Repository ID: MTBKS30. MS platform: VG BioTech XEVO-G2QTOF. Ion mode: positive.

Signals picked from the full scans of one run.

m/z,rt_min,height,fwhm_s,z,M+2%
184.985,5.71,1.6e2,5,-,-
183.136,5.71,1.2e2,5,-,-
312.578,5.72,3.1e2,5,-,-
112.017,5.72,2.7e2,8,-,-
565.202,5.72,2.7e2,5,-,-
219.174,5.72,1.3e2,7,-,-
111.019,5.74,4.7e2,8,-,-
595.195,5.74,2.9e2,7,-,-
158.004,5.74,2.6e2,8,-,-
634.308,5.74,1.7e2,20,-,-
643.386,5.74,1.5e2,16,-,-
611.275,5.74,1.3e2,5,-,-
395.335,5.75,1.7e2,15,-,-
541.217,5.77,3.1e2,13,-,-
661.395,5.77,2.7e2,11,-,-
523.198,5.77,2.5e2,12,-,-
579.209,5.77,2.0e2,8,-,-
1136.382,5.77,1.8e2,9,-,-
127.039,5.77,1.6e2,12,-,-
259.208,5.77,1.6e2,9,-,-
467.227,5.77,1.3e2,15,-,-
565.215,5.79,3.6e2,9,-,-
552.227,5.79,2.4e2,9,-,-
622.194,5.79,1.5e2,11,-,-
523.216,5.79,1.4e2,13,-,-
644.378,5.79,1.2e2,15,-,-
639.205,5.83,5.2e2,9,-,-
652.201,5.83,4.1e2,8,-,-
355.105,5.83,2.1e2,11,-,-
305.244,5.83,1.4e2,12,-,-
501.208,5.86,2.4e2,11,-,-
177.050,5.86,1.5e2,7,-,-
497.232,5.89,3.7e2,8,-,-
249.183,5.89,3.6e2,11,-,-
609.098,5.89,2.2e2,9,-,-
591.173,5.89,1.6e2,9,-,-
209.151,5.89,1.3e2,21,-,-
745.139,5.91,3.2e2,12,-,-
591.156,5.91,2.1e2,15,-,-
909.431,5.91,2.1e2,6,-,-
223.170,5.91,1.8e2,13,-,-
483.252,5.91,1.6e2,11,-,-
239.164,5.91,1.4e2,15,-,-
747.135,5.93,4.3e2,12,-,-
164.036,5.93,2.5e2,6,-,-
644.391,5.93,1.5e2,7,-,-
720.167,5.93,1.3e2,12,-,-
543.282,5.93,1.2e2,11,-,-
909.460,5.96,2.1e2,7,-,-
643.398,5.96,1.6e2,6,-,-
644.247,5.98,2.1e2,6,-,-
199.132,5.98,1.3e2,10,-,-
169.977,5.98,1.3e2,4,-,-
186.957,5.98,1.5e2,8,-,-
175.149,5.99,1.9e2,3,-,-
484.219,5.99,1.9e2,4,-,-
644.265,5.99,1.7e2,6,-,-
537.234,5.99,1.7e2,5,-,-
663.255,6.01,4.2e2,4,-,-
663.281,6.01,2.9e2,5,-,-
128.950,6.01,1.7e2,6,-,-
169.118,6.01,1.3e2,6,-,-
692.207,6.01,1.2e2,4,-,-
611.264,6.02,2.2e2,3,-,-
648.212,6.02,1.4e2,5,-,-
616.289,6.02,1.3e2,4,-,-
565.206,6.03,3.6e2,9,-,-
543.283,6.03,2.3e2,5,-,-
277.217,6.03,1.6e2,5,-,-
609.268,6.03,1.5e2,4,-,-
201.165,6.03,1.4e2,4,-,-
147.118,6.03,1.3e2,12,-,-
287.240,6.04,4.8e2,5,-,-
929.476,6.04,4.5e2,4,1,-
526.212,6.04,2.3e2,2,-,-
231.055,6.04,2.2e2,8,-,-
380.340,6.04,1.7e2,2,-,-
186.952,6.04,1.7e2,8,-,-
663.403,6.04,1.6e2,2,-,-
133.102,6.04,1.6e2,6,-,-
171.994,6.04,1.5e2,2,-,-
912.482,6.04,1.3e2,4,-,-
269.226,6.05,5.2e2,6,-,-
645.398,6.05,5.2e2,3,-,-
912.463,6.05,1.5e2,7,-,-
130.049,6.05,1.4e2,9,-,-
147.928,6.05,1.2e2,17,-,-
527.189,6.06,4.6e2,6,-,-
301.217,6.06,3.7e2,6,-,-
529.207,6.06,3.0e2,4,-,-
151.111,6.06,2.1e2,4,-,-
231.046,6.06,1.8e2,6,-,-
560.299,6.06,1.3e2,7,-,-
617.303,6.06,1.2e2,7,-,-
537.257,6.07,1.9e2,7,-,-
441.308,6.10,4.3e2,4,-,-
496.234,6.10,1.9e2,5,-,-
525.231,6.11,4.6e2,5,1,-
498.247,6.11,2.5e2,6,-,-
423.287,6.11,1.7e2,3,-,-
143.039,6.11,1.7e2,8,-,-
661.161,6.11,1.3e2,6,-,-
640.225,6.12,4.0e2,5,-,-
503.223,6.12,1.5e2,5,-,-
602.283,6.12,1.3e2,5,-,-
557.224,6.12,4.2e2,3,-,-
650.297,6.12,2.7e2,2,-,-
525.217,6.12,2.3e2,4,-,-
558.216,6.12,2.1e2,5,-,-
186.957,6.13,3.8e2,2,-,-
609.152,6.13,3.6e2,2,-,-
616.297,6.13,3.5e2,3,-,-
503.198,6.13,3.2e2,4,-,-
579.222,6.13,2.9e2,6,-,-
147.931,6.13,1.8e2,5,-,-
574.254,6.13,1.7e2,4,-,-
617.281,6.13,1.4e2,3,-,-
540.227,6.13,1.6e2,3,-,-
496.246,6.14,2.2e2,2,-,-
574.243,6.14,3.2e2,2,-,-
525.242,6.14,1.8e2,6,-,-
130.965,6.15,2.9e2,4,-,-
269.231,6.15,1.8e2,3,-,-
625.249,6.15,2.0e2,4,-,-
317.217,6.15,2.0e2,2,-,-
190.959,6.16,1.8e2,7,-,-
169.973,6.16,1.6e2,3,-,-
149.931,6.16,1.4e2,6,-,-
154.991,6.16,1.3e2,10,-,-
521.193,6.16,4.1e2,3,1,-
400.356,6.16,3.6e2,2,1,-
224.170,6.16,2.8e2,2,-,-
616.277,6.16,1.4e2,2,-,-
450.114,6.16,1.4e2,2,-,-
287.239,6.17,2.6e2,3,-,-
635.313,6.17,2.6e2,1,1,-
626.255,6.17,1.4e2,3,-,-
616.304,6.17,2.7e2,3,-,-
585.185,6.17,2.5e2,3,-,-
687.263,6.17,1.9e2,2,-,-
1082.608,6.17,1.4e2,3,-,-
269.227,6.18,2.8e2,3,1,-
153.126,6.18,1.8e2,2,-,-
459.316,6.18,1.7e2,1,-,-
171.140,6.18,1.6e2,2,-,-
640.207,6.18,1.4e2,4,-,-
188.958,6.18,1.3e2,5,-,-
622.198,6.18,4.8e2,2,-,-
621.372,6.18,1.9e2,3,-,-
515.232,6.19,3.5e2,4,-,-
616.289,6.19,2.9e2,3,-,-
493.176,6.19,2.1e2,2,-,-
244.186,6.19,1.5e2,2,-,-
169.977,6.19,1.4e2,4,-,-
301.215,6.19,1.3e2,3,-,-
227.165,6.19,1.2e2,3,-,-
449.109,6.19,4.3e2,20,-,-
532.257,6.19,4.2e2,2,1,-
689.257,6.19,3.1e2,2,-,-
223.988,6.19,2.6e2,2,-,-
610.177,6.19,1.5e2,4,-,-
423.293,6.20,3.6e2,2,-,-
483.206,6.20,2.3e2,4,-,-
459.306,6.20,2.3e2,3,-,-
295.233,6.20,1.6e2,5,-,-
130.007,6.20,4.4e2,5,-,-
441.303,6.20,4.0e2,3,1,-
405.274,6.20,2.3e2,3,-,-
224.159,6.20,2.0e2,1,-,-
481.197,6.20,1.4e2,3,-,-
466.235,6.20,1.2e2,2,-,-
628.267,6.21,3.7e2,2,-,-
560.291,6.21,2.8e2,2,-,-
651.307,6.21,2.6e2,4,-,-
355.100,6.21,1.7e2,4,-,-
499.192,6.21,1.6e2,4,-,-
169.122,6.21,1.5e2,5,-,-
516.233,6.21,1.4e2,2,-,-
143.040,6.21,1.4e2,1,-,-
561.306,6.21,1.2e2,5,-,-
603.198,6.21,1.2e2,2,-,-
465.218,6.21,1.2e2,3,-,-
493.187,6.21,3.5e2,4,-,-
453.255,6.21,3.2e2,2,-,-
549.265,6.21,2.2e2,2,-,-
690.207,6.21,2.0e2,2,-,-
617.298,6.21,1.7e2,3,-,-
190.955,6.21,1.4e2,9,-,-
515.219,6.21,1.2e2,2,-,-
158.005,6.22,4.1e2,5,-,-
634.317,6.22,2.8e2,2,-,-
559.221,6.22,2.4e2,5,-,-
110.019,6.22,2.4e2,2,-,-
546.242,6.22,2.3e2,2,-,-
532.249,6.22,2.0e2,2,-,-
541.199,6.22,3.5e2,6,-,-
690.230,6.22,3.0e2,6,-,-
542.220,6.22,2.5e2,4,1,-
527.193,6.22,1.9e2,4,-,-
546.224,6.23,2.7e2,2,-,-
650.282,6.23,1.9e2,3,-,-
186.958,6.23,2.8e2,6,-,-
301.210,6.23,1.8e2,4,-,-
147.928,6.23,1.6e2,5,-,-
1347.482,6.26,1.8e2,3,-,-
186.954,6.26,1.8e2,5,-,-
385.590,6.26,1.3e2,3,-,-
692.265,6.26,3.2e2,3,-,-
523.197,6.26,2.9e2,5,-,-
616.286,6.26,2.9e2,4,-,-
387.092,6.26,2.1e2,4,-,-
678.221,6.26,1.2e2,4,-,-
454.272,6.26,1.2e2,4,-,-
646.270,6.27,3.3e2,4,-,-
713.186,6.27,3.1e2,3,-,-
719.282,6.27,2.5e2,4,-,-
603.205,6.27,1.7e2,4,-,-
377.606,6.27,1.3e2,2,-,-
171.143,6.27,1.2e2,4,-,-
497.226,6.28,2.9e2,4,-,-
483.238,6.28,2.3e2,4,-,-
149.930,6.28,2.0e2,6,-,-
602.267,6.28,1.9e2,4,-,-
128.948,6.28,1.7e2,1,-,-
369.121,6.28,1.5e2,4,-,-
594.247,6.28,1.5e2,5,1,-
698.180,6.28,1.4e2,4,-,-
355.105,6.28,1.3e2,1,-,-
111.521,6.28,2.0e2,2,-,-
712.195,6.29,4.9e2,4,1,-
224.164,6.29,2.8e2,5,-,-
602.288,6.29,2.4e2,2,-,-
182.984,6.29,1.6e2,3,-,-
110.018,6.29,1.6e2,4,-,-
184.983,6.29,1.8e2,3,-,-
453.255,6.30,2.9e2,3,-,-
609.149,6.30,1.5e2,4,-,-
709.351,6.31,2.7e2,4,-,-
618.315,6.31,2.6e2,3,-,-
745.330,6.31,1.7e2,2,-,-
1082.609,6.31,1.3e2,5,-,-
816.418,6.31,1.2e2,3,-,-
689.359,6.32,1.8e2,6,-,-
616.306,6.32,1.5e2,5,-,-
459.301,6.32,1.2e2,3,-,-
851.414,6.32,1.2e2,4,-,-
423.292,6.33,4.4e2,4,-,-
441.300,6.33,2.3e2,5,-,-
169.976,6.33,1.9e2,6,-,-
646.279,6.33,1.6e2,6,-,-
112.518,6.33,1.3e2,3,-,-
1070.407,6.34,3.4e2,3,-,-
442.307,6.34,1.8e2,4,-,-
526.198,6.34,1.6e2,4,-,-
689.341,6.35,2.4e2,1,-,-
303.569,6.35,2.3e2,3,-,-
851.397,6.35,1.8e2,4,-,-
570.241,6.35,1.7e2,4,-,-
1071.394,6.35,1.6e2,3,-,-
527.191,6.35,1.4e2,4,-,-
186.953,6.36,1.7e2,5,-,-
135.116,6.36,1.5e2,5,-,-
558.231,6.36,1.2e2,3,-,-
634.308,6.36,4.1e2,8,-,-
623.197,6.36,3.0e2,7,1,-
147.931,6.36,1.8e2,5,-,-
224.163,6.38,2.9e2,1,-,-
199.988,6.38,2.1e2,3,-,-
453.269,6.38,2.1e2,12,-,-
130.011,6.38,2.0e2,5,-,-
527.197,6.38,1.4e2,2,-,-
652.255,6.38,2.9e2,3,1,-
603.188,6.38,1.6e2,5,-,-
102.012,6.38,1.6e2,12,-,-
449.107,6.41,4.8e2,5,-,-
544.284,6.41,2.7e2,4,-,-
459.309,6.41,2.0e2,3,-,-
509.174,6.41,4.6e2,2,-,-
537.184,6.41,3.6e2,3,-,-
449.097,6.41,3.1e2,3,-,-
499.226,6.41,2.5e2,3,-,-
537.219,6.41,1.9e2,8,-,-
455.162,6.41,1.5e2,3,-,-
483.197,6.41,1.3e2,11,-,-
224.173,6.41,1.2e2,3,-,-
537.194,6.41,4.2e2,4,-,-
528.295,6.41,3.9e2,4,-,-
544.292,6.41,3.0e2,4,-,-
499.219,6.41,2.4e2,4,-,-
483.211,6.41,2.2e2,3,-,-
710.226,6.41,2.2e2,2,-,-
186.963,6.41,1.3e2,5,-,-
521.189,6.42,3.9e2,4,-,-
544.302,6.42,2.5e2,4,-,-
499.240,6.42,2.3e2,4,-,-
186.957,6.42,1.5e2,5,-,-
453.259,6.42,1.5e2,2,-,-
128.950,6.42,1.3e2,4,-,-
529.310,6.42,1.2e2,3,-,-
481.225,6.42,3.5e2,4,1,-
500.267,6.42,3.5e2,4,-,-
521.208,6.42,2.9e2,1,-,-
616.283,6.42,1.5e2,4,-,-
470.203,6.43,3.5e2,2,-,-
481.216,6.43,3.2e2,5,-,-
125.059,6.43,2.7e2,3,-,-
224.161,6.43,2.4e2,2,-,-
634.322,6.43,1.4e2,3,-,-
298.127,6.43,1.4e2,3,-,-
516.267,6.43,3.8e2,3,-,-
566.206,6.43,2.9e2,3,-,-
515.225,6.43,2.4e2,5,-,-
717.343,6.43,2.1e2,3,-,-
690.304,6.43,2.1e2,5,-,-
125.055,6.43,1.7e2,3,-,-
297.629,6.44,4.7e2,3,-,-
130.049,6.44,2.4e2,2,-,-
164.037,6.44,1.5e2,3,-,-
517.228,6.45,1.8e2,4,-,-
537.237,6.45,1.8e2,2,-,-
125.063,6.45,1.7e2,4,-,-
655.301,6.45,1.3e2,4,-,-
517.219,6.47,3.4e2,2,-,-
203.178,6.47,3.1e2,3,-,-
295.231,6.47,1.5e2,4,-,-
171.993,6.47,1.5e2,8,-,-
676.209,6.47,1.3e2,4,-,-
163.039,6.47,3.2e2,14,-,-
148.062,6.47,1.7e2,2,-,-
648.212,6.47,1.5e2,4,-,-
443.323,6.47,1.5e2,2,-,-
709.399,6.47,1.4e2,3,-,-
419.258,6.47,1.3e2,2,-,-
110.016,6.47,1.3e2,3,-,-
505.221,6.47,1.2e2,3,-,-
554.264,6.50,3.1e2,3,-,-
562.327,6.50,1.9e2,3,-,-
619.326,6.50,1.8e2,2,-,-
527.185,6.50,1.8e2,3,-,-
147.930,6.50,1.4e2,2,-,-
541.219,6.50,2.4e2,2,-,-
223.172,6.50,1.6e2,2,-,-
709.379,6.51,3.5e2,3,-,-
111.520,6.51,1.8e2,3,-,-
691.366,6.51,1.7e2,3,-,-
1082.892,6.51,1.3e2,1,-,-
130.966,6.51,2.3e2,5,-,-
143.040,6.51,2.0e2,3,-,-
425.307,6.51,1.4e2,3,-,-
619.309,6.51,2.4e2,2,-,-
153.127,6.51,2.3e2,6,-,-
203.181,6.51,1.9e2,2,-,-
270.641,6.51,1.8e2,1,-,-
594.261,6.51,1.6e2,1,-,-
559.240,6.51,1.6e2,2,-,-
618.327,6.52,3.2e2,2,-,-
449.099,6.52,2.2e2,1,-,-
618.312,6.52,3.6e2,2,1,-
559.224,6.52,2.0e2,2,-,-
182.983,6.52,1.6e2,1,-,-
407.286,6.52,1.5e2,1,-,-
209.151,6.52,1.3e2,2,-,-
139.110,6.52,1.4e2,2,-,-
157.120,6.52,1.2e2,1,-,-
535.249,6.53,3.3e2,1,-,-
397.346,6.53,1.6e2,1,-,-
536.238,6.53,1.3e2,1,-,-
491.224,6.53,1.2e2,2,-,-
110.020,6.53,3.2e2,6,-,-
130.007,6.53,2.7e2,8,-,-
529.175,6.53,2.8e2,1,-,-
224.169,6.53,2.1e2,3,-,-
143.037,6.53,2.0e2,1,-,-
565.196,6.53,2.0e2,5,-,-
186.958,6.53,1.8e2,1,-,-
295.230,6.53,1.6e2,1,-,-
581.209,6.53,1.5e2,2,-,-
663.403,6.53,2.2e2,1,-,-
169.978,6.53,2.1e2,1,-,-
623.183,6.53,1.8e2,1,-,-
525.261,6.54,2.5e2,3,-,-
90.506,6.54,2.2e2,3,-,-
620.316,6.54,2.1e2,4,-,-
171.141,6.54,1.3e2,4,-,-
111.521,6.54,1.6e2,3,-,-
525.272,6.54,1.6e2,5,-,-
277.216,6.54,1.5e2,2,-,-
128.952,6.54,1.4e2,4,-,-
483.199,6.54,1.3e2,3,-,-
223.988,6.54,1.3e2,3,-,-
449.104,6.54,2.7e2,5,-,-
130.050,6.54,1.9e2,6,-,-
293.212,6.57,1.8e2,3,-,-
621.320,6.57,1.9e2,3,-,-
227.162,6.57,1.3e2,3,-,-
169.975,6.58,2.0e2,5,-,-
135.117,6.58,1.7e2,3,-,-
188.955,6.58,1.6e2,3,-,-
147.929,6.58,1.5e2,9,-,-
623.210,6.58,1.3e2,3,-,-
